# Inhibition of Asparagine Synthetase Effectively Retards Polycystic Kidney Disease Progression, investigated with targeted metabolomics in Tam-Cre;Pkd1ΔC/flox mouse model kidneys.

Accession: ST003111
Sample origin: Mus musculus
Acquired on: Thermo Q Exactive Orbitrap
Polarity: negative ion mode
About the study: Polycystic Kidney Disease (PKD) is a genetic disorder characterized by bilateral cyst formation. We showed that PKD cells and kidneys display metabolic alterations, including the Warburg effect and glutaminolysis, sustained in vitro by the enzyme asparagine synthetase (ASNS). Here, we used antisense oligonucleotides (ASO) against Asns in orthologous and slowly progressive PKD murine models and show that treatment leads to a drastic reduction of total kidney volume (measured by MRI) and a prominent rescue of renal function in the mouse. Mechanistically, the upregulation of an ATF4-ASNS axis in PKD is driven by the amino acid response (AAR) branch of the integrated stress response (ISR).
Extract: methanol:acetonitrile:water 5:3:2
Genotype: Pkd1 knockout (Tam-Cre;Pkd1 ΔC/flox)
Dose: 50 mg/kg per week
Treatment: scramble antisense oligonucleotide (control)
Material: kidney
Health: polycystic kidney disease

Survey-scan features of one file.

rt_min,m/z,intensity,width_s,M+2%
0.87,262.070,7.9e4,1,-
0.87,279.996,6.9e4,2,-
0.87,151.026,6.6e5,1,-
0.87,243.062,3.9e5,1,-
0.87,198.075,2.5e5,2,-
0.87,120.032,1.1e5,1,-
0.87,279.039,8.5e4,1,-
0.87,173.987,7.6e4,1,-
0.87,179.035,6.7e4,2,-
0.87,228.064,6.6e4,2,-
0.88,126.965,5.5e5,4,-
0.88,131.091,3.6e5,2,-
0.88,212.090,2.3e5,2,-
0.88,170.080,1.3e5,2,-
0.88,214.049,8.3e4,2,-
0.88,106.041,7.1e4,2,-
0.88,201.026,4.3e5,3,-
0.88,68.014,2.2e5,1,-
0.88,158.082,1.8e5,9,-
0.88,269.067,1.2e5,3,-
0.89,97.041,1.6e5,1,-
0.89,187.010,3.2e5,26,-
0.90,194.906,3.1e5,7,-
0.92,97.041,1.6e5,4,-
0.93,68.014,2.9e5,4,-
0.93,109.041,1.4e5,5,-
0.93,120.032,1.1e5,6,-
0.93,126.965,5.2e5,2,-
0.93,194.906,3.5e5,5,-
0.93,117.929,1.5e5,12,-
0.93,178.051,1.4e5,2,-
0.94,141.017,6.4e5,3,-
0.94,78.919,4.0e5,4,-
0.94,115.051,1.9e5,2,-
0.94,151.040,1.8e5,5,-
0.94,86.025,1.5e5,3,-
0.95,98.025,3.0e5,8,-
0.97,121.030,9.3e4,1,-
0.97,115.051,2.0e5,3,-
0.98,72.009,1.3e5,3,-
